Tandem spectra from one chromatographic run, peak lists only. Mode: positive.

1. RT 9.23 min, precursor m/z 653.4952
| m/z | rel. int. |
|---|---|
| 109.0691 | 6 |
| 119.0873 | 6 |
| 173.1542 | 5 |
| 231.1918 | 9 |
| 240.8585 | 6 |
| 267.8806 | 5 |
| 269.7164 | 6 |
| 270.2188 | 6 |
| 277.1851 | 6 |
| 297.1586 | 8 |
| 298.7396 | 5 |
| 299.1899 | 5 |
| 323.2961 | 5 |
| 337.1036 | 100 |
| 338.1064 | 41 |
| 339.1175 | 6 |
| 343.2245 | 8 |
| 361.2420 | 7 |
| 371.2385 | 14 |
| 379.2458 | 16 |
| 412.3601 | 5 |
| 429.2763 | 5 |
| 561.4966 | 5 |
| 621.4984 | 5 |
| 645.0970 | 6 |
| 651.4250 | 15 |
| 651.5164 | 5 |
| 653.4909 | 36 |

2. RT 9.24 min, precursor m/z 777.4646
| m/z | rel. int. |
|---|---|
| 115.1160 | 8 |
| 139.1115 | 7 |
| 141.1141 | 7 |
| 177.0909 | 11 |
| 193.0272 | 7 |
| 205.0806 | 10 |
| 214.1577 | 9 |
| 255.2322 | 12 |
| 270.7126 | 7 |
| 301.2155 | 8 |
| 327.1310 | 8 |
| 340.1908 | 7 |
| 346.2571 | 7 |
| 373.0948 | 10 |
| 379.1986 | 11 |
| 399.1754 | 9 |
| 400.1685 | 9 |
| 417.1856 | 18 |
| 481.3811 | 9 |
| 510.4169 | 7 |
| 598.4552 | 7 |
| 756.4796 | 11 |
| 758.4839 | 10 |
| 774.5233 | 17 |
| 774.5937 | 7 |
| 775.5407 | 15 |
| 775.5817 | 17 |
| 777.4675 | 100 |

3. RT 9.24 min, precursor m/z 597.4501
| m/z | rel. int. |
|---|---|
| 119.0874 | 7 |
| 121.0983 | 8 |
| 141.1094 | 7 |
| 145.1025 | 8 |
| 159.1120 | 8 |
| 161.1347 | 8 |
| 190.9172 | 8 |
| 193.0907 | 10 |
| 252.1260 | 7 |
| 252.8716 | 8 |
| 293.1803 | 16 |
| 299.2244 | 8 |
| 309.1760 | 8 |
| 340.2568 | 9 |
| 341.2808 | 7 |
| 365.1332 | 9 |
| 410.9602 | 8 |
| 411.3602 | 100 |
| 412.3678 | 27 |
| 412.4124 | 9 |
| 413.3639 | 12 |
| 495.4063 | 8 |
| 531.4252 | 7 |
| 532.8010 | 7 |
| 553.4338 | 9 |
| 580.4081 | 7 |
| 583.4409 | 10 |
| 597.4489 | 9 |

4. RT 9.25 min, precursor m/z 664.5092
| m/z | rel. int. |
|---|---|
| 99.0789 | 10 |
| 108.0892 | 12 |
| 115.0731 | 9 |
| 115.1117 | 22 |
| 117.0904 | 10 |
| 157.1021 | 10 |
| 173.1529 | 13 |
| 175.1403 | 10 |
| 231.1901 | 14 |
| 255.1255 | 8 |
| 293.1715 | 9 |
| 298.7396 | 15 |
| 359.2624 | 10 |
| 365.1363 | 10 |
| 371.2538 | 11 |
| 474.3665 | 11 |
| 495.2531 | 9 |
| 644.4661 | 9 |
| 647.3816 | 9 |
| 655.9950 | 13 |
| 656.4991 | 14 |
| 660.7744 | 9 |
| 661.4686 | 35 |
| 661.5412 | 11 |
| 661.8224 | 11 |
| 662.5167 | 16 |
| 662.8267 | 18 |
| 664.5107 | 100 |

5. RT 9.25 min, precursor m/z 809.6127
| m/z | rel. int. |
|---|---|
| 151.0684 | 11 |
| 173.1490 | 23 |
| 185.1378 | 11 |
| 191.1260 | 8 |
| 215.1619 | 9 |
| 231.1948 | 10 |
| 259.1477 | 9 |
| 275.1664 | 9 |
| 283.2627 | 18 |
| 307.2526 | 8 |
| 309.2773 | 12 |
| 337.1013 | 8 |
| 365.1378 | 27 |
| 366.1284 | 17 |
| 549.4453 | 10 |
| 639.4905 | 8 |
| 725.5316 | 8 |
| 733.0535 | 8 |
| 767.7104 | 8 |
| 777.5360 | 9 |
| 802.6381 | 10 |
| 806.2470 | 8 |
| 806.5775 | 19 |
| 807.2748 | 11 |
| 807.3482 | 9 |
| 807.5354 | 17 |
| 807.6068 | 14 |
| 809.6114 | 100 |

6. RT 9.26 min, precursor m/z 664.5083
| m/z | rel. int. |
|---|---|
| 117.0900 | 4 |
| 117.1126 | 3 |
| 173.1523 | 3 |
| 174.1575 | 3 |
| 231.1949 | 4 |
| 269.7158 | 4 |
| 299.2396 | 4 |
| 337.1005 | 3 |
| 364.2501 | 3 |
| 365.1356 | 8 |
| 387.2423 | 3 |
| 447.2895 | 3 |
| 655.9953 | 14 |
| 656.4922 | 9 |
| 656.9891 | 8 |
| 658.4789 | 6 |
| 658.9965 | 4 |
| 660.4698 | 3 |
| 660.5222 | 3 |
| 661.4625 | 7 |
| 661.5120 | 6 |
| 661.8360 | 4 |
| 662.1140 | 3 |
| 662.4426 | 3 |
| 662.4818 | 6 |
| 662.8422 | 4 |
| 662.9789 | 3 |
| 664.5098 | 100 |

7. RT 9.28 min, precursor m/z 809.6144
| m/z | rel. int. |
|---|---|
| 112.1174 | 6 |
| 115.0733 | 7 |
| 115.1090 | 8 |
| 116.1164 | 7 |
| 117.0898 | 11 |
| 173.1533 | 16 |
| 184.0735 | 6 |
| 225.0184 | 8 |
| 231.1904 | 12 |
| 233.1770 | 9 |
| 283.2623 | 25 |
| 349.2601 | 7 |
| 356.7758 | 8 |
| 365.1346 | 16 |
| 366.1336 | 13 |
| 400.2973 | 7 |
| 429.2928 | 7 |
| 487.3843 | 7 |
| 601.5425 | 7 |
| 763.5093 | 7 |
| 801.1097 | 15 |
| 805.5848 | 8 |
| 806.2104 | 7 |
| 806.5486 | 11 |
| 806.9035 | 7 |
| 807.5482 | 7 |
| 807.5939 | 9 |
| 809.6147 | 100 |

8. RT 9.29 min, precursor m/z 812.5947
| m/z | rel. int. |
|---|---|
| 115.1111 | 16 |
| 117.0910 | 17 |
| 129.0542 | 7 |
| 173.1520 | 15 |
| 174.1558 | 7 |
| 185.1324 | 6 |
| 193.1211 | 7 |
| 243.1781 | 6 |
| 273.2075 | 10 |
| 284.2655 | 9 |
| 309.1339 | 6 |
| 311.3015 | 7 |
| 348.7587 | 6 |
| 351.2321 | 7 |
| 354.2754 | 7 |
| 357.2867 | 7 |
| 361.2170 | 7 |
| 365.1352 | 26 |
| 365.8112 | 7 |
| 366.1344 | 10 |
| 387.2392 | 8 |
| 791.5242 | 6 |
| 801.6011 | 8 |
| 805.2704 | 7 |
| 809.6121 | 100 |
| 810.1088 | 68 |
| 810.6116 | 64 |
| 812.5910 | 59 |

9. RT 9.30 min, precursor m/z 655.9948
| m/z | rel. int. |
|---|---|
| 115.1122 | 26 |
| 173.1530 | 79 |
| 231.1965 | 32 |
| 233.1809 | 43 |
| 243.1678 | 27 |
| 265.1575 | 17 |
| 267.1522 | 18 |
| 269.7162 | 30 |
| 272.1991 | 17 |
| 289.2320 | 30 |
| 301.7263 | 34 |
| 309.2793 | 20 |
| 330.7416 | 21 |
| 337.1041 | 25 |
| 338.1072 | 49 |
| 339.1097 | 26 |
| 361.2355 | 44 |
| 379.2446 | 55 |
| 380.2442 | 29 |
| 401.2281 | 66 |
| 402.2340 | 27 |
| 411.3638 | 29 |
| 412.3688 | 28 |
| 444.8331 | 17 |
| 652.5150 | 40 |
| 653.4550 | 19 |
| 653.5179 | 37 |
| 655.9974 | 100 |

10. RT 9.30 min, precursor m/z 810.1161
| m/z | rel. int. |
|---|---|
| 115.1110 | 17 |
| 117.0901 | 33 |
| 157.1195 | 13 |
| 173.1535 | 41 |
| 175.1535 | 15 |
| 228.0227 | 7 |
| 233.1731 | 12 |
| 242.1005 | 8 |
| 255.1568 | 8 |
| 281.2526 | 8 |
| 283.2616 | 24 |
| 284.2619 | 24 |
| 316.1541 | 8 |
| 337.1006 | 11 |
| 365.1363 | 24 |
| 366.1389 | 8 |
| 420.2905 | 9 |
| 422.2247 | 7 |
| 429.2820 | 11 |
| 445.3259 | 9 |
| 470.8008 | 8 |
| 669.9489 | 9 |
| 799.2228 | 9 |
| 801.0921 | 8 |
| 807.5656 | 11 |
| 808.5334 | 11 |
| 808.5943 | 9 |
| 810.1152 | 100 |

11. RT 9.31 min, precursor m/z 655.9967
| m/z | rel. int. |
|---|---|
| 115.1124 | 53 |
| 173.1519 | 95 |
| 174.1546 | 32 |
| 175.1293 | 20 |
| 231.1935 | 56 |
| 233.1742 | 37 |
| 269.7242 | 19 |
| 272.1959 | 16 |
| 283.2662 | 20 |
| 284.2651 | 17 |
| 289.2374 | 34 |
| 298.7409 | 25 |
| 309.2732 | 17 |
| 317.1765 | 17 |
| 327.7642 | 21 |
| 328.2675 | 21 |
| 337.1044 | 31 |
| 338.1086 | 52 |
| 339.1090 | 40 |
| 388.2885 | 18 |
| 401.2337 | 21 |
| 414.8182 | 18 |
| 543.3851 | 18 |
| 652.4282 | 16 |
| 652.5199 | 28 |
| 653.4670 | 16 |
| 653.5176 | 20 |
| 655.9977 | 100 |

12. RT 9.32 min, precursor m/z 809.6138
| m/z | rel. int. |
|---|---|
| 115.1126 | 15 |
| 117.0897 | 26 |
| 141.0928 | 8 |
| 157.1165 | 12 |
| 166.1268 | 8 |
| 171.1340 | 7 |
| 173.1516 | 17 |
| 174.1543 | 14 |
| 177.1165 | 8 |
| 231.1933 | 11 |
| 233.1752 | 7 |
| 256.1702 | 9 |
| 281.2147 | 7 |
| 283.2611 | 35 |
| 289.2292 | 7 |
| 337.1047 | 10 |
| 365.1314 | 26 |
| 366.1432 | 10 |
| 371.2350 | 12 |
| 499.3389 | 11 |
| 502.3906 | 7 |
| 551.3482 | 10 |
| 801.1033 | 9 |
| 806.5953 | 13 |
| 806.6671 | 8 |
| 807.5912 | 12 |
| 807.8707 | 7 |
| 809.6129 | 100 |

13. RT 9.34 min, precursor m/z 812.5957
| m/z | rel. int. |
|---|---|
| 115.1111 | 8 |
| 117.0900 | 12 |
| 157.1195 | 5 |
| 167.1173 | 6 |
| 173.1527 | 16 |
| 175.1329 | 5 |
| 214.1577 | 5 |
| 231.1963 | 11 |
| 233.1749 | 6 |
| 283.2624 | 22 |
| 284.2632 | 11 |
| 330.2498 | 5 |
| 365.1312 | 7 |
| 365.7806 | 5 |
| 366.1387 | 6 |
| 371.2430 | 7 |
| 416.2365 | 6 |
| 427.3013 | 6 |
| 499.3419 | 11 |
| 601.4232 | 6 |
| 801.1133 | 8 |
| 808.6830 | 6 |
| 809.5185 | 9 |
| 809.6118 | 77 |
| 809.6942 | 12 |
| 810.1141 | 100 |
| 810.6169 | 67 |
| 812.5906 | 85 |

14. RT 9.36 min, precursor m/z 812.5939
| m/z | rel. int. |
|---|---|
| 115.0747 | 7 |
| 115.1129 | 21 |
| 117.0890 | 19 |
| 173.1530 | 24 |
| 231.1931 | 14 |
| 269.7157 | 6 |
| 280.1288 | 6 |
| 283.2602 | 16 |
| 284.2643 | 8 |
| 337.1048 | 7 |
| 341.2650 | 7 |
| 347.2764 | 8 |
| 365.1327 | 13 |
| 366.1281 | 7 |
| 369.2399 | 6 |
| 499.3367 | 14 |
| 621.4136 | 7 |
| 643.4366 | 9 |
| 743.3518 | 10 |
| 766.5209 | 6 |
| 802.6943 | 6 |
| 804.5650 | 7 |
| 808.6806 | 9 |
| 809.6139 | 100 |
| 809.6870 | 23 |
| 810.1172 | 68 |
| 810.6161 | 78 |
| 812.5906 | 82 |

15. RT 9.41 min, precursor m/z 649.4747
| m/z | rel. int. |
|---|---|
| 107.0828 | 3 |
| 115.1073 | 3 |
| 117.0877 | 3 |
| 151.0951 | 3 |
| 161.0992 | 4 |
| 162.9897 | 3 |
| 173.1550 | 4 |
| 177.1111 | 3 |
| 222.1614 | 3 |
| 250.1472 | 3 |
| 255.2279 | 4 |
| 288.2797 | 3 |
| 309.2755 | 4 |
| 310.3129 | 3 |
| 337.1036 | 100 |
| 338.1080 | 13 |
| 339.1016 | 4 |
| 348.2723 | 3 |
| 362.2453 | 5 |
| 411.3658 | 4 |
| 475.3105 | 3 |
| 591.4280 | 3 |
| 617.4299 | 3 |
| 644.4504 | 4 |
| 646.4355 | 4 |
| 646.4918 | 6 |
| 647.4762 | 5 |
| 649.4661 | 42 |

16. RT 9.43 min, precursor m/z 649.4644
| m/z | rel. int. |
|---|---|
| 125.0950 | 6 |
| 173.1500 | 5 |
| 209.1156 | 5 |
| 211.1677 | 6 |
| 214.1510 | 6 |
| 225.1286 | 4 |
| 233.1760 | 5 |
| 244.1308 | 5 |
| 252.1763 | 5 |
| 272.1864 | 5 |
| 277.1816 | 5 |
| 289.2324 | 5 |
| 297.2499 | 5 |
| 310.3186 | 7 |
| 327.7471 | 5 |
| 337.1038 | 100 |
| 338.1062 | 21 |
| 339.1316 | 5 |
| 355.8299 | 5 |
| 366.1457 | 5 |
| 379.2506 | 6 |
| 509.3256 | 5 |
| 524.3810 | 6 |
| 540.3857 | 5 |
| 629.4330 | 5 |
| 640.9878 | 5 |
| 647.4760 | 7 |
| 649.4679 | 38 |

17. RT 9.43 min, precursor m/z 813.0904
| m/z | rel. int. |
|---|---|
| 115.1120 | 11 |
| 116.1142 | 8 |
| 117.0901 | 13 |
| 153.0516 | 6 |
| 173.1513 | 37 |
| 231.1933 | 21 |
| 232.1964 | 11 |
| 272.1896 | 6 |
| 273.2008 | 6 |
| 283.2579 | 6 |
| 289.2350 | 14 |
| 325.2755 | 6 |
| 328.7701 | 6 |
| 371.2555 | 9 |
| 377.1994 | 10 |
| 397.2163 | 7 |
| 735.3641 | 6 |
| 776.5656 | 6 |
| 801.0918 | 12 |
| 809.6132 | 82 |
| 809.9766 | 9 |
| 810.1127 | 100 |
| 810.6173 | 87 |
| 811.0309 | 6 |
| 811.1139 | 45 |
| 811.4348 | 9 |
| 811.5586 | 6 |
| 813.0967 | 57 |

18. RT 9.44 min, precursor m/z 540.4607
| m/z | rel. int. |
|---|---|
| 99.0395 | 7 |
| 113.0608 | 8 |
| 121.1005 | 5 |
| 133.1018 | 6 |
| 147.1151 | 6 |
| 151.1075 | 13 |
| 165.1226 | 5 |
| 175.1095 | 8 |
| 193.1211 | 26 |
| 194.1309 | 5 |
| 195.1322 | 5 |
| 211.1322 | 100 |
| 212.1329 | 9 |
| 232.1390 | 6 |
| 240.1278 | 6 |
| 261.1165 | 5 |
| 302.1444 | 6 |
| 337.1046 | 7 |
| 369.7881 | 13 |
| 411.3271 | 5 |
| 428.7576 | 6 |
| 437.2924 | 5 |
| 496.3960 | 5 |
| 522.4029 | 5 |
| 523.4986 | 5 |
| 530.4952 | 6 |
| 537.1856 | 6 |
| 538.4307 | 8 |

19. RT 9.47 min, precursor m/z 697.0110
| m/z | rel. int. |
|---|---|
| 107.9644 | 11 |
| 115.1107 | 20 |
| 121.1049 | 13 |
| 129.0913 | 10 |
| 173.1537 | 33 |
| 183.1307 | 10 |
| 205.1615 | 10 |
| 233.1733 | 12 |
| 269.7224 | 19 |
| 284.2737 | 15 |
| 309.2748 | 14 |
| 337.1099 | 14 |
| 381.1069 | 14 |
| 427.3099 | 14 |
| 669.5222 | 11 |
| 685.0102 | 19 |
| 685.5154 | 12 |
| 686.0152 | 12 |
| 693.0026 | 12 |
| 693.5319 | 96 |
| 693.8691 | 14 |
| 694.0327 | 100 |
| 694.5339 | 81 |
| 694.6122 | 15 |
| 694.8704 | 10 |
| 695.0329 | 58 |
| 695.5076 | 20 |
| 697.0137 | 45 |

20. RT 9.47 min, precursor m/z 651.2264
| m/z | rel. int. |
|---|---|
| 95.0811 | 3 |
| 107.9694 | 3 |
| 126.1023 | 3 |
| 133.0968 | 5 |
| 166.1269 | 3 |
| 173.1360 | 3 |
| 225.1379 | 3 |
| 239.0877 | 3 |
| 268.1639 | 3 |
| 269.2459 | 4 |
| 279.1682 | 4 |
| 300.2468 | 3 |
| 309.1716 | 4 |
| 321.2153 | 4 |
| 323.2924 | 4 |
| 324.0973 | 3 |
| 337.1042 | 100 |
| 337.2382 | 4 |
| 338.1063 | 19 |
| 339.1230 | 4 |
| 365.1380 | 3 |
| 379.2482 | 13 |
| 384.3537 | 4 |
| 483.3244 | 3 |
| 496.8183 | 3 |
| 648.5693 | 3 |
| 649.4622 | 18 |
| 649.5625 | 4 |

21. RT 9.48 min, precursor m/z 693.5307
| m/z | rel. int. |
|---|---|
| 115.1082 | 5 |
| 117.0898 | 8 |
| 173.1522 | 10 |
| 175.1311 | 2 |
| 231.1915 | 3 |
| 233.1767 | 3 |
| 241.2043 | 2 |
| 255.2301 | 5 |
| 269.7182 | 3 |
| 289.2317 | 2 |
| 312.2259 | 2 |
| 365.1351 | 2 |
| 381.1137 | 2 |
| 427.3057 | 2 |
| 677.5143 | 2 |
| 679.4732 | 3 |
| 685.0137 | 6 |
| 685.5240 | 9 |
| 686.0259 | 4 |
| 687.4934 | 2 |
| 688.0087 | 2 |
| 690.5170 | 3 |
| 691.5168 | 3 |
| 693.5297 | 100 |

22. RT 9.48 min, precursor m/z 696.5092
| m/z | rel. int. |
|---|---|
| 115.1108 | 8 |
| 117.0902 | 8 |
| 173.1550 | 9 |
| 231.1922 | 4 |
| 232.1947 | 4 |
| 255.2308 | 4 |
| 281.2428 | 4 |
| 283.2723 | 4 |
| 299.2386 | 4 |
| 337.1030 | 4 |
| 377.2310 | 6 |
| 395.2406 | 4 |
| 667.4556 | 4 |
| 679.4442 | 4 |
| 685.0147 | 13 |
| 685.5217 | 5 |
| 686.0096 | 4 |
| 687.5015 | 4 |
| 692.5288 | 5 |
| 693.5276 | 80 |
| 693.6163 | 5 |
| 693.8720 | 6 |
| 693.9542 | 4 |
| 694.0306 | 100 |
| 694.1544 | 4 |
| 694.5331 | 23 |
| 694.8561 | 5 |
| 696.5106 | 77 |

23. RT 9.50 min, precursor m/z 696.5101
| m/z | rel. int. |
|---|---|
| 115.1109 | 8 |
| 117.0908 | 12 |
| 173.1521 | 15 |
| 175.1334 | 4 |
| 231.1928 | 5 |
| 232.2027 | 2 |
| 233.1758 | 4 |
| 309.2819 | 2 |
| 327.7585 | 3 |
| 365.1411 | 3 |
| 371.2409 | 4 |
| 387.2864 | 3 |
| 455.3313 | 3 |
| 679.4551 | 2 |
| 685.0189 | 6 |
| 685.5112 | 9 |
| 686.0192 | 3 |
| 686.5284 | 3 |
| 693.3985 | 3 |
| 693.5300 | 100 |
| 694.0351 | 74 |
| 694.1872 | 5 |
| 694.5328 | 44 |
| 696.5109 | 62 |

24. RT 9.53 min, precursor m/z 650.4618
| m/z | rel. int. |
|---|---|
| 103.0763 | 4 |
| 105.0334 | 8 |
| 123.1163 | 4 |
| 141.1070 | 4 |
| 158.1304 | 4 |
| 177.0914 | 18 |
| 178.0972 | 5 |
| 211.2111 | 4 |
| 215.1385 | 4 |
| 234.1760 | 4 |
| 257.2416 | 4 |
| 260.9334 | 4 |
| 262.1841 | 4 |
| 305.1410 | 4 |
| 311.2941 | 29 |
| 312.2992 | 16 |
| 337.1029 | 100 |
| 338.1088 | 18 |
| 339.1040 | 5 |
| 365.1387 | 4 |
| 377.1902 | 7 |
| 378.2023 | 5 |
| 470.3781 | 4 |
| 617.4106 | 4 |
| 633.4401 | 5 |
| 634.4486 | 4 |
| 647.4718 | 4 |
| 650.4700 | 4 |

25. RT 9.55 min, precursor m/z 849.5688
| m/z | rel. int. |
|---|---|
| 102.0615 | 10 |
| 141.1117 | 9 |
| 173.1515 | 9 |
| 233.1790 | 9 |
| 237.0873 | 9 |
| 237.1822 | 8 |
| 255.1877 | 9 |
| 257.1543 | 10 |
| 269.2456 | 8 |
| 269.7156 | 9 |
| 283.2638 | 15 |
| 323.2528 | 9 |
| 349.2637 | 9 |
| 365.1328 | 17 |
| 383.3210 | 9 |
| 386.2460 | 8 |
| 425.2980 | 10 |
| 451.2039 | 10 |
| 597.2829 | 9 |
| 661.4539 | 9 |
| 705.8363 | 9 |
| 723.4322 | 20 |
| 815.6164 | 9 |
| 845.6102 | 13 |
| 846.6200 | 16 |
| 847.5823 | 10 |
| 847.6785 | 9 |
| 849.5682 | 100 |

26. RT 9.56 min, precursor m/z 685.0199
| m/z | rel. int. |
|---|---|
| 115.1098 | 17 |
| 117.0876 | 27 |
| 173.1523 | 47 |
| 231.1956 | 22 |
| 232.1982 | 19 |
| 233.1670 | 13 |
| 269.7199 | 13 |
| 298.7387 | 34 |
| 301.7146 | 15 |
| 327.7587 | 15 |
| 328.2635 | 11 |
| 337.1035 | 16 |
| 339.1048 | 16 |
| 347.2736 | 13 |
| 348.2774 | 14 |
| 365.1386 | 24 |
| 366.1374 | 13 |
| 367.1414 | 16 |
| 675.4659 | 11 |
| 680.9735 | 12 |
| 681.2343 | 10 |
| 681.4322 | 46 |
| 681.9917 | 17 |
| 682.4338 | 41 |
| 682.8344 | 38 |
| 683.1600 | 15 |
| 683.4592 | 32 |
| 685.0119 | 100 |

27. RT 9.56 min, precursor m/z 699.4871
| m/z | rel. int. |
|---|---|
| 115.1096 | 6 |
| 117.0891 | 4 |
| 163.0742 | 2 |
| 173.1512 | 6 |
| 174.1579 | 2 |
| 214.1526 | 4 |
| 231.1943 | 3 |
| 301.2166 | 5 |
| 309.2763 | 5 |
| 337.1027 | 2 |
| 429.2767 | 3 |
| 431.2928 | 2 |
| 687.4970 | 2 |
| 687.9934 | 2 |
| 688.4957 | 3 |
| 695.5167 | 2 |
| 695.9337 | 2 |
| 696.0054 | 59 |
| 696.3514 | 2 |
| 696.5076 | 100 |
| 696.7343 | 2 |
| 696.8030 | 2 |
| 697.0109 | 43 |
| 697.5123 | 25 |
| 697.8310 | 2 |
| 699.4885 | 38 |

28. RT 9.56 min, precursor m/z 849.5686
| m/z | rel. int. |
|---|---|
| 107.9651 | 7 |
| 111.0400 | 9 |
| 143.0739 | 6 |
| 205.1128 | 5 |
| 233.9781 | 5 |
| 283.2619 | 8 |
| 322.9204 | 5 |
| 325.3149 | 6 |
| 337.1120 | 5 |
| 352.1379 | 5 |
| 383.2587 | 5 |
| 395.3561 | 4 |
| 396.2065 | 4 |
| 447.1210 | 5 |
| 451.2419 | 5 |
| 509.3130 | 6 |
| 513.8359 | 6 |
| 577.3590 | 7 |
| 597.2928 | 5 |
| 699.4857 | 5 |
| 711.9660 | 5 |
| 721.5255 | 5 |
| 723.4293 | 10 |
| 845.6323 | 5 |
| 846.5571 | 6 |
| 846.6130 | 5 |
| 847.6180 | 8 |
| 849.5677 | 100 |

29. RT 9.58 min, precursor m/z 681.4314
| m/z | rel. int. |
|---|---|
| 105.0333 | 2 |
| 115.1113 | 4 |
| 117.0902 | 3 |
| 173.1516 | 6 |
| 175.1269 | 3 |
| 203.1660 | 3 |
| 233.1765 | 6 |
| 249.2057 | 2 |
| 269.7151 | 3 |
| 289.2323 | 2 |
| 327.0756 | 2 |
| 337.1021 | 60 |
| 337.3079 | 2 |
| 338.1060 | 18 |
| 339.1089 | 3 |
| 365.1343 | 100 |
| 366.1383 | 38 |
| 367.1360 | 3 |
| 405.3147 | 2 |
| 440.2084 | 3 |
| 521.4045 | 2 |
| 540.4182 | 2 |
| 617.4498 | 2 |
| 663.4474 | 3 |
| 678.4993 | 5 |
| 679.0013 | 2 |
| 681.4326 | 25 |

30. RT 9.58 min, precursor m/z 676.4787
| m/z | rel. int. |
|---|---|
| 105.0325 | 5 |
| 116.1121 | 3 |
| 133.1020 | 3 |
| 135.1157 | 3 |
| 173.1506 | 3 |
| 175.1387 | 5 |
| 177.0898 | 12 |
| 231.1968 | 4 |
| 233.1881 | 3 |
| 272.1995 | 3 |
| 281.2460 | 7 |
| 289.2419 | 3 |
| 291.2155 | 4 |
| 307.2605 | 3 |
| 309.2751 | 6 |
| 327.2650 | 3 |
| 337.1030 | 46 |
| 337.1465 | 4 |
| 337.3109 | 7 |
| 338.1071 | 17 |
| 338.3116 | 4 |
| 365.1352 | 100 |
| 366.1360 | 32 |
| 367.1330 | 3 |
| 377.1954 | 4 |
| 537.4089 | 3 |
| 538.4286 | 4 |
| 676.4763 | 3 |

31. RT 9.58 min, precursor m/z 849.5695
| m/z | rel. int. |
|---|---|
| 95.0849 | 6 |
| 97.0628 | 7 |
| 107.0849 | 6 |
| 107.9693 | 7 |
| 173.1489 | 6 |
| 229.1708 | 8 |
| 262.7090 | 9 |
| 283.2636 | 6 |
| 323.2594 | 8 |
| 341.2709 | 6 |
| 342.2747 | 6 |
| 343.1563 | 6 |
| 355.0653 | 7 |
| 383.1557 | 6 |
| 487.9329 | 6 |
| 488.3370 | 6 |
| 509.3094 | 7 |
| 577.3622 | 10 |
| 578.4122 | 6 |
| 609.4186 | 6 |
| 617.4498 | 6 |
| 723.4283 | 13 |
| 727.4442 | 7 |
| 807.9999 | 6 |
| 828.6218 | 6 |
| 845.6285 | 9 |
| 847.6254 | 9 |
| 849.5673 | 100 |

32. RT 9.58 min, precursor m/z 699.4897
| m/z | rel. int. |
|---|---|
| 115.1106 | 7 |
| 117.0889 | 4 |
| 163.0735 | 3 |
| 173.1538 | 6 |
| 231.1959 | 3 |
| 243.1807 | 6 |
| 272.1974 | 4 |
| 281.2445 | 3 |
| 301.2260 | 3 |
| 309.2762 | 3 |
| 311.2137 | 3 |
| 365.1259 | 3 |
| 370.2659 | 3 |
| 383.1013 | 3 |
| 385.2581 | 3 |
| 388.2765 | 3 |
| 447.2923 | 2 |
| 687.5021 | 4 |
| 687.9937 | 3 |
| 689.0508 | 2 |
| 696.0082 | 69 |
| 696.5107 | 100 |
| 696.6036 | 3 |
| 697.0100 | 54 |
| 697.1653 | 2 |
| 697.5109 | 19 |
| 697.7381 | 3 |
| 699.4858 | 30 |

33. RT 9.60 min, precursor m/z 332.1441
| m/z | rel. int. |
|---|---|
| 91.0554 | 4 |
| 105.0323 | 23 |
| 106.0362 | 4 |
| 107.9631 | 4 |
| 134.0948 | 5 |
| 148.9014 | 4 |
| 149.0593 | 100 |
| 150.0637 | 15 |
| 197.9780 | 4 |
| 259.1641 | 3 |

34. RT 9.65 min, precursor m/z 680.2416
| m/z | rel. int. |
|---|---|
| 337.1034 | 53 |
| 338.1060 | 8 |
| 365.1350 | 100 |
| 366.1381 | 29 |
| 367.1405 | 8 |
| 678.4973 | 2 |

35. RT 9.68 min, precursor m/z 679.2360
| m/z | rel. int. |
|---|---|
| 283.2607 | 2 |
| 337.1030 | 52 |
| 338.1081 | 19 |
| 365.1350 | 100 |
| 366.1377 | 25 |
| 367.1373 | 4 |
| 676.4896 | 3 |
| 677.5082 | 3 |

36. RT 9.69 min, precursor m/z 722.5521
| m/z | rel. int. |
|---|---|
| 95.0887 | 6 |
| 97.1000 | 5 |
| 115.1109 | 10 |
| 117.0892 | 12 |
| 173.1556 | 17 |
| 215.1879 | 5 |
| 231.1899 | 9 |
| 233.1739 | 11 |
| 283.2611 | 11 |
| 284.2675 | 7 |
| 337.0999 | 12 |
| 365.1393 | 8 |
| 381.1056 | 13 |
| 389.2503 | 7 |
| 710.1210 | 7 |
| 714.0329 | 5 |
| 714.5380 | 9 |
| 715.9714 | 7 |
| 716.5187 | 8 |
| 719.5227 | 12 |
| 719.6179 | 10 |
| 719.8835 | 11 |
| 720.0051 | 7 |
| 720.0552 | 6 |
| 720.2121 | 12 |
| 720.5394 | 11 |
| 720.6330 | 13 |
| 722.5496 | 100 |

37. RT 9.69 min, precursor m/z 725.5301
| m/z | rel. int. |
|---|---|
| 115.1095 | 13 |
| 117.0885 | 23 |
| 135.0865 | 9 |
| 173.1535 | 11 |
| 175.1311 | 14 |
| 250.1366 | 13 |
| 283.2614 | 9 |
| 284.2546 | 11 |
| 328.3052 | 11 |
| 337.1014 | 26 |
| 356.7830 | 9 |
| 365.1307 | 20 |
| 381.1114 | 15 |
| 382.1127 | 15 |
| 427.3011 | 13 |
| 498.4098 | 8 |
| 691.5265 | 10 |
| 721.3115 | 16 |
| 721.6359 | 11 |
| 722.0402 | 12 |
| 722.2006 | 9 |
| 722.3193 | 15 |
| 722.5466 | 100 |
| 723.0493 | 82 |
| 723.3263 | 10 |
| 723.5646 | 57 |
| 723.8474 | 13 |
| 725.5297 | 64 |

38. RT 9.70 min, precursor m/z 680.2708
| m/z | rel. int. |
|---|---|
| 115.1093 | 2 |
| 127.1088 | 2 |
| 133.0984 | 2 |
| 159.1118 | 2 |
| 184.8862 | 2 |
| 185.1349 | 4 |
| 192.9442 | 2 |
| 221.1106 | 2 |
| 283.2581 | 3 |
| 321.2719 | 2 |
| 328.2584 | 2 |
| 330.2425 | 2 |
| 337.1026 | 42 |
| 338.1060 | 15 |
| 361.2322 | 5 |
| 365.1344 | 100 |
| 366.1369 | 24 |
| 401.2523 | 3 |
| 414.8340 | 2 |
| 484.3427 | 2 |
| 495.2634 | 2 |
| 677.4900 | 3 |
| 678.5851 | 2 |

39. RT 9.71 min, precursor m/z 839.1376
| m/z | rel. int. |
|---|---|
| 111.1175 | 8 |
| 115.1120 | 15 |
| 125.0951 | 10 |
| 126.0664 | 8 |
| 173.1535 | 22 |
| 175.9489 | 8 |
| 192.9664 | 11 |
| 214.1539 | 10 |
| 227.2016 | 16 |
| 228.2027 | 8 |
| 231.1918 | 8 |
| 232.1945 | 10 |
| 233.1704 | 22 |
| 271.2066 | 8 |
| 291.2139 | 9 |
| 301.0118 | 8 |
| 309.2730 | 16 |
| 341.2575 | 8 |
| 365.1307 | 16 |
| 487.3092 | 8 |
| 542.1296 | 9 |
| 555.3795 | 10 |
| 572.7791 | 8 |
| 728.0074 | 9 |
| 835.7017 | 12 |
| 836.5964 | 11 |
| 837.5736 | 13 |
| 839.1409 | 100 |

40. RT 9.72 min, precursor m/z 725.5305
| m/z | rel. int. |
|---|---|
| 115.1100 | 12 |
| 117.0898 | 7 |
| 158.1255 | 4 |
| 173.1534 | 10 |
| 174.1537 | 5 |
| 175.1317 | 4 |
| 231.1943 | 7 |
| 233.1743 | 5 |
| 289.2337 | 7 |
| 330.2356 | 4 |
| 337.1056 | 8 |
| 365.1349 | 4 |
| 369.2620 | 4 |
| 381.1065 | 10 |
| 714.5330 | 8 |
| 715.0244 | 5 |
| 717.5204 | 6 |
| 721.3185 | 4 |
| 721.8699 | 5 |
| 722.0515 | 4 |
| 722.2163 | 4 |
| 722.3242 | 4 |
| 722.5498 | 100 |
| 723.0498 | 99 |
| 723.1833 | 4 |
| 723.5511 | 79 |
| 723.8649 | 4 |
| 725.5295 | 77 |

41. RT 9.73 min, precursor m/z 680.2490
| m/z | rel. int. |
|---|---|
| 107.0866 | 2 |
| 118.0936 | 2 |
| 145.1001 | 2 |
| 153.0862 | 3 |
| 159.1371 | 3 |
| 173.1527 | 4 |
| 239.2106 | 2 |
| 243.1720 | 2 |
| 243.9353 | 2 |
| 250.2018 | 2 |
| 269.7223 | 4 |
| 283.2556 | 3 |
| 284.2736 | 4 |
| 302.2066 | 2 |
| 337.1031 | 76 |
| 338.1041 | 9 |
| 339.1073 | 3 |
| 339.2454 | 2 |
| 348.8368 | 2 |
| 361.2393 | 2 |
| 365.1343 | 100 |
| 366.1363 | 24 |
| 367.1371 | 3 |
| 379.2402 | 3 |
| 410.8071 | 2 |
| 439.2162 | 2 |
| 502.8854 | 2 |
| 677.5172 | 3 |

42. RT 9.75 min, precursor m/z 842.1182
| m/z | rel. int. |
|---|---|
| 115.1134 | 27 |
| 117.0876 | 16 |
| 151.1075 | 9 |
| 173.1527 | 23 |
| 231.1896 | 18 |
| 233.1773 | 12 |
| 313.2127 | 11 |
| 333.1540 | 10 |
| 346.1717 | 9 |
| 356.7871 | 11 |
| 365.1327 | 13 |
| 371.2384 | 13 |
| 502.3995 | 12 |
| 541.1351 | 9 |
| 542.1206 | 10 |
| 603.4117 | 13 |
| 660.4729 | 11 |
| 744.2764 | 12 |
| 799.3239 | 10 |
| 837.6982 | 9 |
| 838.5398 | 11 |
| 838.6302 | 76 |
| 839.1368 | 100 |
| 839.4811 | 10 |
| 839.5736 | 11 |
| 839.6321 | 60 |
| 840.1334 | 59 |
| 842.1138 | 53 |

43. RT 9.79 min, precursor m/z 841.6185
| m/z | rel. int. |
|---|---|
| 115.1109 | 26 |
| 117.0874 | 14 |
| 159.1321 | 9 |
| 173.1534 | 17 |
| 174.1555 | 8 |
| 231.0982 | 8 |
| 233.1714 | 7 |
| 243.9446 | 7 |
| 255.1424 | 9 |
| 260.9239 | 8 |
| 270.2581 | 8 |
| 282.2526 | 8 |
| 317.2191 | 8 |
| 319.0773 | 7 |
| 337.1019 | 13 |
| 477.0594 | 8 |
| 524.8961 | 8 |
| 727.5091 | 7 |
| 785.5787 | 7 |
| 830.2861 | 7 |
| 838.3544 | 8 |
| 838.6338 | 90 |
| 838.8476 | 8 |
| 839.1352 | 100 |
| 839.4598 | 11 |
| 839.6388 | 75 |
| 839.9577 | 9 |
| 841.6161 | 90 |

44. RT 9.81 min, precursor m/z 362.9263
| m/z | rel. int. |
|---|---|
| 105.0329 | 19 |
| 106.0362 | 4 |
| 107.9642 | 4 |
| 119.0873 | 4 |
| 163.0745 | 100 |
| 164.0772 | 25 |
| 165.0757 | 3 |
| 192.9443 | 7 |
| 208.9117 | 4 |
| 226.9492 | 13 |
| 241.0405 | 4 |
| 247.1378 | 3 |
| 264.2000 | 3 |
| 269.3077 | 5 |
| 276.0509 | 5 |
| 279.1945 | 4 |
| 294.9433 | 4 |
| 336.3039 | 4 |
| 343.1483 | 7 |
| 344.1562 | 6 |
| 361.3039 | 4 |

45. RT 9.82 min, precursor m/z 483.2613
| m/z | rel. int. |
|---|---|
| 112.0860 | 20 |
| 133.0883 | 10 |
| 141.1126 | 100 |
| 142.1119 | 5 |
| 151.0903 | 9 |
| 175.9566 | 7 |
| 177.1096 | 12 |
| 184.8836 | 7 |
| 184.9836 | 9 |
| 189.1166 | 9 |
| 210.9771 | 7 |
| 226.9491 | 8 |
| 243.9397 | 7 |
| 276.9005 | 15 |
| 278.8990 | 10 |
| 287.9019 | 7 |
| 315.2744 | 8 |
| 318.1438 | 7 |
| 337.1013 | 8 |
| 365.1308 | 8 |
| 367.7988 | 9 |
| 379.0746 | 8 |
| 402.1610 | 7 |
| 436.3532 | 7 |
| 458.7483 | 8 |

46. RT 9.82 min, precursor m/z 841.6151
| m/z | rel. int. |
|---|---|
| 115.1097 | 12 |
| 118.0936 | 7 |
| 173.1530 | 17 |
| 175.1318 | 10 |
| 203.2210 | 7 |
| 207.1281 | 8 |
| 212.1801 | 8 |
| 214.1569 | 8 |
| 233.1743 | 7 |
| 265.9592 | 7 |
| 289.2374 | 8 |
| 291.2377 | 7 |
| 313.2012 | 7 |
| 344.7197 | 7 |
| 347.2381 | 11 |
| 371.2433 | 10 |
| 408.3164 | 7 |
| 509.1464 | 8 |
| 760.8015 | 8 |
| 804.6049 | 7 |
| 808.7043 | 7 |
| 838.4279 | 9 |
| 838.6336 | 89 |
| 839.1385 | 56 |
| 839.6370 | 33 |
| 839.7823 | 7 |
| 840.0244 | 12 |
| 841.6153 | 100 |

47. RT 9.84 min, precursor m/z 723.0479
| m/z | rel. int. |
|---|---|
| 115.1109 | 6 |
| 117.0901 | 3 |
| 173.1519 | 11 |
| 175.1331 | 4 |
| 231.1905 | 8 |
| 233.1727 | 7 |
| 283.2613 | 7 |
| 284.2720 | 3 |
| 291.2191 | 2 |
| 299.2399 | 3 |
| 337.1002 | 2 |
| 365.1322 | 4 |
| 369.2547 | 3 |
| 371.2338 | 3 |
| 381.1072 | 7 |
| 387.2709 | 3 |
| 411.3675 | 3 |
| 443.3291 | 3 |
| 465.3254 | 2 |
| 714.0317 | 6 |
| 714.5400 | 7 |
| 720.6303 | 4 |
| 721.3128 | 4 |
| 721.5337 | 6 |
| 723.0542 | 100 |

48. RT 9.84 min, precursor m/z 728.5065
| m/z | rel. int. |
|---|---|
| 115.1102 | 9 |
| 117.0986 | 7 |
| 123.0776 | 6 |
| 125.1329 | 6 |
| 157.1196 | 6 |
| 173.1550 | 26 |
| 174.1682 | 6 |
| 203.0709 | 6 |
| 243.1735 | 6 |
| 291.2141 | 10 |
| 337.1061 | 18 |
| 360.2542 | 6 |
| 366.1475 | 6 |
| 435.3241 | 6 |
| 441.3346 | 5 |
| 495.8614 | 5 |
| 644.5419 | 5 |
| 716.5096 | 7 |
| 725.0277 | 70 |
| 725.5312 | 100 |
| 726.0321 | 77 |
| 726.5328 | 38 |
| 728.5061 | 48 |

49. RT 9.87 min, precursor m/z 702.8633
| m/z | rel. int. |
|---|---|
| 115.1142 | 6 |
| 226.9493 | 5 |
| 243.0946 | 10 |
| 255.1595 | 6 |
| 291.1870 | 8 |
| 299.7337 | 6 |
| 312.2952 | 6 |
| 324.2906 | 7 |
| 327.9563 | 7 |
| 355.0807 | 6 |
| 361.2437 | 6 |
| 362.9462 | 7 |
| 365.1345 | 100 |
| 366.1377 | 20 |
| 421.3022 | 6 |
| 425.3149 | 6 |
| 430.9140 | 5 |
| 468.3067 | 6 |
| 498.9033 | 7 |
| 520.3558 | 6 |
| 639.6403 | 6 |
| 689.3700 | 6 |
| 695.1869 | 6 |
| 696.8076 | 8 |
| 699.5919 | 7 |
| 700.4598 | 6 |
| 700.5297 | 8 |
| 702.8567 | 11 |

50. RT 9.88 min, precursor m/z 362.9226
| m/z | rel. int. |
|---|---|
| 105.0324 | 43 |
| 106.0361 | 7 |
| 107.0418 | 7 |
| 158.9626 | 18 |
| 163.0734 | 100 |
| 164.0780 | 18 |
| 184.8836 | 7 |
| 243.0975 | 11 |
| 311.6735 | 8 |
| 321.8498 | 7 |
| 342.9614 | 6 |
| 360.3561 | 6 |

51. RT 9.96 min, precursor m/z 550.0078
| m/z | rel. int. |
|---|---|
| 113.9634 | 7 |
| 115.9586 | 34 |
| 184.9499 | 7 |
| 248.9159 | 7 |
| 445.1050 | 9 |
| 464.7929 | 7 |
| 504.1739 | 7 |
| 508.9751 | 9 |
| 509.1816 | 8 |
| 509.4795 | 8 |
| 517.9875 | 26 |
| 525.9914 | 17 |
| 526.4892 | 12 |
| 526.9916 | 100 |
| 527.4941 | 51 |
| 527.9897 | 22 |
| 528.2576 | 7 |
| 528.4883 | 9 |
| 529.4895 | 27 |
| 536.9985 | 10 |
| 537.5072 | 7 |
| 538.4992 | 92 |
| 539.0016 | 40 |
| 539.4952 | 16 |
| 539.9929 | 12 |
| 540.4944 | 11 |
| 541.4990 | 9 |
| 550.0051 | 23 |

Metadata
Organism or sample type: Homo sapiens
MS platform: maXis
Material: skin swab
Data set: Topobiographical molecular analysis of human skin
